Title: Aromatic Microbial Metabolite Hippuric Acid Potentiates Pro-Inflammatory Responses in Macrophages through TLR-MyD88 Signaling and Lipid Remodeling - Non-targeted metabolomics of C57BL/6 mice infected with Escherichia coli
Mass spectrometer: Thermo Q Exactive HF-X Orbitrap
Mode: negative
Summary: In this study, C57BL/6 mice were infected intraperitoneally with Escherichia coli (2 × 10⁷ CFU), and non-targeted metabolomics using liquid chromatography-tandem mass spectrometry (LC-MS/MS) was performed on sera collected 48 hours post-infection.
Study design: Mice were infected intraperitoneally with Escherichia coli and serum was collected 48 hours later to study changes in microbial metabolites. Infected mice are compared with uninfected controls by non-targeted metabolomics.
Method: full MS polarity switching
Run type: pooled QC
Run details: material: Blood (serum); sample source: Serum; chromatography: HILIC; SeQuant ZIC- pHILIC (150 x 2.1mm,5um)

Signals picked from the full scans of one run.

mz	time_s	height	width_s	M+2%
172.9580	649	7.6e5	25	-
216.9814	649	4.1e5	13	-
312.0079	649	2.1e5	13	-
138.0197	650	2.7e6	6	-
168.9813	650	1.0e6	9	-
303.0836	650	6.7e5	9	-
285.0731	650	2.2e5	9	-
236.0236	650	2.2e5	8	-
205.0354	651	6.8e5	6	-
116.9285	652	3.6e6	9	-
190.0358	653	3.8e5	8	-
84.0091	655	3.1e6	7	-
146.0459	655	7.5e5	7	-
196.9387	655	5.0e5	15	-
667.0661	656	2.4e6	8	45
226.9421	656	7.9e5	9	-
75.0087	656	5.9e5	167	-
76.9701	656	5.2e5	76	-
366.9369	656	2.9e5	8	-
633.1281	656	2.6e5	7	-
340.9405	656	2.6e5	15	-
611.1459	657	3.0e6	8	6
289.0680	657	7.3e5	7	-
333.0289	657	6.4e5	9	-
334.0265	657	3.6e5	9	-
288.9596	657	2.3e5	8	-
271.0574	657	2.2e5	7	-
305.0690	658	8.5e5	9	-
294.9157	658	3.2e5	42	-
219.1756	659	3.9e6	9	-
138.0197	659	2.7e6	9	-
96.9601	659	2.3e6	9	-
88.9881	659	6.1e5	8	-
554.1243	659	2.2e5	8	-
173.0092	660	2.9e6	3	-
234.9236	660	2.5e6	7	-
252.9342	660	8.6e5	7	-
314.8901	660	7.7e5	6	-
85.0295	660	6.8e5	5	-
274.1411	660	6.0e5	8	-
330.9116	660	3.6e5	6	-
312.9010	660	2.7e5	6	-
294.8903	660	2.3e5	6	-
121.0295	661	1.7e6	45	-
214.9368	661	1.7e6	5	-
101.0608	661	1.5e6	70	-
392.8773	661	1.4e6	9	-
360.9500	661	1.1e6	6	-
372.9028	661	8.6e5	10	-
272.9336	661	8.1e5	7	-
94.9901	661	7.9e5	10	-
282.9532	661	4.3e5	7	-
302.1472	661	2.6e5	8	-
274.8822	663	3.2e6	7	-
138.0196	663	3.0e6	5	-
78.9590	663	2.9e6	3	-
88.9880	663	2.8e6	5	-
157.1234	663	2.3e6	45	-
548.8674	663	8.3e5	9	-
358.9068	663	7.4e5	10	-
374.8665	663	6.5e5	10	-
550.8313	663	5.8e5	9	-
448.8980	663	4.3e5	6	-
275.8821	663	3.1e5	7	-
93.0346	664	3.6e6	16	-
726.7959	664	1.6e6	8	-
115.0764	664	1.6e6	83	-
194.9273	664	8.2e5	3	-
174.9377	664	3.3e5	5	-
249.8849	664	3.1e5	90	-
87.7312	664	2.6e5	12	-
902.7595	664	2.3e5	8	-
84.0091	665	3.7e6	10	-
548.8548	665	4.8e5	9	-
246.9919	665	2.9e5	15	-
534.8711	665	2.5e5	9	-
626.8396	665	2.4e5	4	-
80.9651	665	2.2e5	22	-
85.0295	666	3.6e6	6	-
88.9880	666	3.0e6	7	-
214.9368	666	2.5e6	63	14
702.8503	666	7.9e5	13	-
372.8903	666	7.0e5	15	15
878.8144	666	4.1e5	10	-
790.8323	666	3.1e5	8	-
801.8231	666	2.1e5	4	-
138.9706	667	2.6e6	9	-
94.9903	667	2.4e6	15	-
176.9608	667	2.3e6	47	-
174.9747	667	3.4e5	13	-
156.9423	668	3.6e5	20	-
85.0295	669	2.8e6	4	-
366.9839	669	8.9e5	12	-
106.9646	669	3.8e5	12	-
424.8993	669	3.4e5	9	-
173.0072	669	2.9e5	6	-
407.8384	669	2.1e5	35	-
93.0345	670	3.5e6	10	-
138.0196	670	2.7e6	13	-
175.9599	670	2.2e6	93	-
166.9751	670	2.1e6	9	-
147.0299	670	5.6e5	18	-
359.0026	670	4.4e5	8	-
294.9061	670	4.3e5	13	-
90.9335	670	4.3e5	12	-
248.8871	670	4.2e5	109	-
193.0264	670	3.8e5	12	-
250.1450	670	3.3e5	350	-
202.9498	670	3.2e5	12	-
89.9257	670	2.8e5	10	-
582.8050	670	2.7e5	12	-
217.0161	670	2.6e5	11	-
408.8362	670	2.6e5	13	-
236.9350	670	2.5e5	10	-
261.1497	670	2.4e5	28	-
388.9535	670	2.2e5	13	-
264.9426	672	3.7e6	8	-
193.0239	672	2.6e6	12	-
246.9395	672	2.0e6	11	-
422.9039	672	9.5e5	9	-
248.9349	672	9.1e5	9	-
131.9713	672	7.4e5	9	-
406.8406	672	6.6e5	16	-
234.9395	672	6.0e5	9	-
95.0063	672	4.7e5	7	-
212.9893	672	4.6e5	11	-
106.9284	672	3.5e5	11	-
160.9390	672	3.3e5	11	-
470.8702	672	2.7e5	12	-
191.0239	673	1.1e6	12	-
344.9071	673	4.5e5	8	-
624.8531	673	4.5e5	9	-
191.0279	673	3.1e5	10	-
132.9690	673	2.9e5	8	-
314.8806	673	2.9e5	15	-
176.9264	673	2.7e5	8	-
294.9935	673	2.7e5	17	-
156.9498	673	2.7e5	4	-
520.8711	673	2.5e5	7	-
254.9137	673	2.5e5	12	-
191.0040	673	2.2e5	12	-
800.8173	673	2.0e5	8	-
448.8885	674	2.0e6	12	-
79.9574	674	5.2e5	10	-
191.0131	674	4.9e5	12	-
370.8916	674	3.9e5	8	-
174.9640	674	3.5e5	16	-
118.9420	674	3.5e5	10	-
68.2319	674	2.2e5	18	-
273.9236	674	2.0e5	13	-
78.9590	675	3.9e6	6	-
195.9268	675	1.6e6	12	-
96.9617	675	1.4e6	8	-
216.9094	675	4.5e5	8	-
230.9998	675	3.3e5	13	-
191.0418	675	2.8e5	16	-
294.8936	675	2.4e5	9	-
198.9191	675	2.1e5	11	-
176.9168	676	1.5e6	11	-
97.9594	676	1.2e6	11	-
174.9761	676	4.2e5	9	-
84.0091	677	3.7e6	17	-
143.1077	677	2.1e6	21	-
194.9222	677	6.6e5	12	-
196.8853	677	5.2e5	16	-
194.9316	677	4.6e5	10	-
138.0196	679	3.1e6	7	-
174.9749	679	4.5e5	9	-
96.9772	679	2.7e5	19	-
174.9436	679	2.6e5	18	-
87.0088	681	4.7e5	21	-
98.9668	682	4.1e5	25	-
96.9695	683	2.7e6	20	-
174.9496	684	3.8e5	27	-
78.9591	685	3.1e6	4	-
171.1391	686	1.0e6	175	-
87.0452	687	9.8e5	73	-
174.9434	687	2.3e5	10	-
154.9656	688	1.2e6	22	-
174.9377	688	4.3e5	13	-
272.9335	688	2.9e5	110	-
174.9692	688	2.2e5	32	-
93.0346	689	3.8e6	21	-
78.9590	689	3.1e6	8	-
138.0196	689	3.0e6	12	-
111.0087	689	2.7e6	11	-
143.1077	689	1.9e6	4	-
175.0244	689	6.3e5	8	-
209.0303	689	2.3e5	19	-
350.9081	689	2.2e5	16	-
121.0294	691	1.8e6	24	-
129.0921	691	8.9e5	229	-
101.0607	692	1.4e6	9	-
174.9604	692	9.5e5	35	-
205.0353	692	5.5e5	8	-
156.9425	692	3.3e5	34	-
174.9655	692	2.8e5	16	-
143.1077	693	2.0e6	6	-
261.0075	693	5.2e5	11	-
448.8980	693	2.5e5	51	-
727.7975	693	2.2e5	85	-
84.0091	694	4.0e6	24	-
96.9696	694	2.4e6	4	-
534.8711	694	3.3e5	94	-
436.9717	694	2.8e5	10	-
80.9652	694	2.4e5	265	-
350.9082	694	2.1e5	25	-
350.9334	695	2.0e5	8	-
174.9389	696	3.5e5	8	-
156.9499	696	3.0e5	38	-
902.7598	696	2.6e5	72	-
790.8329	696	2.1e5	16	-
91.0221	697	2.4e6	16	-
101.0607	697	1.3e6	10	-
89.0244	697	1.1e6	61	-
612.7588	697	2.7e5	15	-
305.8755	697	2.1e5	15	-
96.9697	698	2.3e6	26	-
200.9532	700	5.0e5	64	-
174.9750	700	3.3e5	17	-
192.0231	701	3.5e6	5	-
174.9531	701	1.5e6	5	-
173.0093	702	1.6e6	6	-
326.8456	703	3.8e5	29	-
154.9987	703	3.0e5	9	-
400.4623	703	2.9e5	11	-
96.9774	703	2.5e5	85	-
138.0196	704	3.0e6	15	-
386.0337	704	1.8e6	9	7
174.9524	704	1.4e6	29	-
601.1977	704	3.9e5	9	-
394.8375	704	2.5e5	51	-
111.0087	705	1.8e6	17	-
231.9922	705	7.5e5	14	-
343.8212	706	2.9e5	25	-
91.0221	709	2.4e6	12	-
157.1233	709	2.1e6	37	-
93.0346	710	3.8e6	9	-
94.9907	710	1.4e6	5	-
246.9919	710	1.3e6	12	4
174.9758	710	3.2e5	50	-
78.9591	711	2.5e6	7	-
232.9763	711	1.5e6	16	5
344.3197	711	8.9e5	21	-
153.0194	711	4.0e5	16	-
121.0295	712	1.8e6	11	-
343.3219	712	2.9e5	17	-
93.0346	713	3.7e6	3	-
138.0196	713	2.9e6	12	-
101.0608	713	1.3e6	10	-
96.9601	713	1.0e6	20	-
350.9082	713	2.5e5	11	-
475.8010	714	2.9e5	11	-
164.8954	715	3.0e5	11	-
93.0345	717	3.6e6	7	-
160.8927	717	4.9e5	12	-
478.8007	717	3.2e5	15	-
161.8939	717	2.7e5	12	-
158.8930	717	2.5e5	11	-
472.8019	717	2.4e5	10	-
162.8935	718	7.1e5	12	-
156.8949	718	3.9e5	15	-
159.8938	718	3.8e5	14	-
476.7998	718	2.5e5	14	-
156.9500	718	2.4e5	25	-
480.8029	718	2.3e5	7	-
477.8011	718	2.1e5	8	-
91.0221	719	2.2e6	9	-
121.0294	720	1.7e6	8	-
129.0193	720	6.4e5	10	-
96.9697	722	1.9e6	8	-
174.9523	722	1.2e6	17	-
87.0451	722	9.6e5	8	-
93.0346	723	3.5e6	17	-
101.0607	723	1.3e6	11	-
550.8312	723	8.8e5	126	-
87.7312	723	3.1e5	119	-
87.7321	723	2.4e5	117	-
726.7958	724	2.3e6	86	-
143.1077	724	2.0e6	18	-
91.0221	726	2.3e6	10	-
329.0121	727	2.5e5	9	-
157.1233	730	2.0e6	5	-
94.9903	731	1.1e6	7	-
86.9747	733	3.9e6	34	-
116.9285	733	1.6e6	34	-
157.1234	735	2.0e6	9	-
101.0608	735	1.4e6	12	-
98.9668	735	4.5e5	263	-
350.9088	736	2.1e5	19	-
84.0091	737	3.9e6	58	-
93.0346	737	3.6e6	9	-
116.9285	737	1.8e6	10	-
275.8821	737	1.7e6	58	-
272.8877	737	8.6e5	58	-
196.8949	737	6.0e5	42	-
724.8336	737	3.0e5	116	-
91.0221	738	2.2e6	10	-
358.9067	738	7.9e5	158	-
352.9250	738	7.8e5	129	-
256.8716	738	6.8e5	68	-
170.9970	738	3.8e5	259	-
178.8843	738	2.2e5	38	-
219.1756	739	4.2e6	7	-
78.9591	739	2.3e6	57	-
196.9387	740	1.4e6	64	-
320.0083	740	8.4e5	11	-
143.1077	741	2.0e6	10	-
121.0295	743	1.7e6	7	-
174.9620	743	6.6e5	5	-
174.9635	743	2.7e5	18	-
87.0451	745	1.1e6	28	-
89.0244	745	9.0e5	45	-
327.8398	746	3.4e5	43	-
138.0196	747	3.0e6	8	-
174.9611	747	8.2e5	63	-
272.9924	747	3.1e5	24	-
350.9336	748	2.0e5	25	-
143.1077	749	2.0e6	5	-
73.0295	750	7.2e5	77	-
352.8594	752	2.8e5	80	-
357.9103	752	2.5e5	124	-
91.0221	753	2.3e6	11	-
174.9524	753	8.3e5	16	-
143.1077	754	2.1e6	8	-
116.9285	754	1.6e6	10	-
91.0221	756	2.4e6	10	-
121.0295	757	1.7e6	11	-
196.9387	757	1.5e6	21	-
276.8804	757	4.3e5	37	-
334.8490	757	3.7e5	49	-
174.9750	757	2.5e5	23	-
178.8843	757	2.4e5	32	-
219.1755	758	4.2e6	14	-
143.1077	761	2.2e6	10	-
121.0294	761	1.7e6	5	-
101.0607	761	1.4e6	15	-
174.9527	761	7.5e5	15	-
234.9236	764	1.6e6	81	-
91.0221	765	2.2e6	5	-
87.0451	765	8.9e5	8	-
115.0764	766	1.4e6	9	-
350.9081	766	2.1e5	28	-
86.9747	767	3.1e6	7	-
121.0295	767	1.6e6	15	-
174.9522	767	8.6e5	32	-
241.0025	767	3.2e5	15	-
174.9754	770	2.3e5	21	-
87.0451	771	9.9e5	15	-
131.0825	771	3.1e5	10	-
143.1077	772	1.9e6	7	-
116.9285	772	1.6e6	14	-
89.0244	775	7.9e5	24	-
179.8826	776	2.6e5	10	-
86.9747	778	2.7e6	21	-
114.9330	779	1.1e6	10	-
288.9014	780	1.8e6	10	-
342.3165	780	2.5e5	33	-
196.9762	781	2.1e5	9	-
101.0608	782	1.3e6	23	-
174.9758	782	2.3e5	26	-
219.1755	783	4.0e6	11	-
166.0543	783	8.8e5	8	-
138.0196	784	2.8e6	20	-
116.9285	784	1.3e6	9	-
176.9607	785	1.2e6	95	-
143.1077	787	1.8e6	7	-
115.0764	787	1.4e6	23	-
101.0607	787	1.3e6	16	-
254.9818	790	2.1e6	11	4
143.1077	793	1.8e6	8	-
89.0244	793	8.0e5	27	-
84.0091	796	3.9e6	19	-
121.0294	796	1.6e6	10	-
374.8665	796	9.1e5	130	-
219.1755	797	4.0e6	10	-
196.9386	797	1.6e6	67	-
174.9525	797	7.7e5	36	-
238.9868	797	5.8e5	9	-
219.1755	804	3.8e6	8	-
96.9697	804	1.5e6	10	-
93.0345	805	3.6e6	18	-
138.0196	805	2.8e6	5	-
809.2580	805	1.6e6	11	-
101.0607	805	1.3e6	12	-
143.1077	806	1.8e6	14	-
115.0764	806	1.5e6	28	-
539.1688	806	5.2e5	12	-
121.0294	807	1.6e6	10	-
145.0982	807	1.1e6	5	-
138.0196	808	2.7e6	5	-
116.9285	808	1.4e6	9	-
87.0451	808	9.7e5	26	-
174.9753	809	2.1e5	36	-
143.1077	813	1.8e6	6	-
121.0294	813	1.6e6	6	-
154.0622	813	4.4e5	78	-
116.9285	814	1.4e6	6	-
252.9341	814	9.4e5	209	-
343.0442	814	3.5e5	12	-
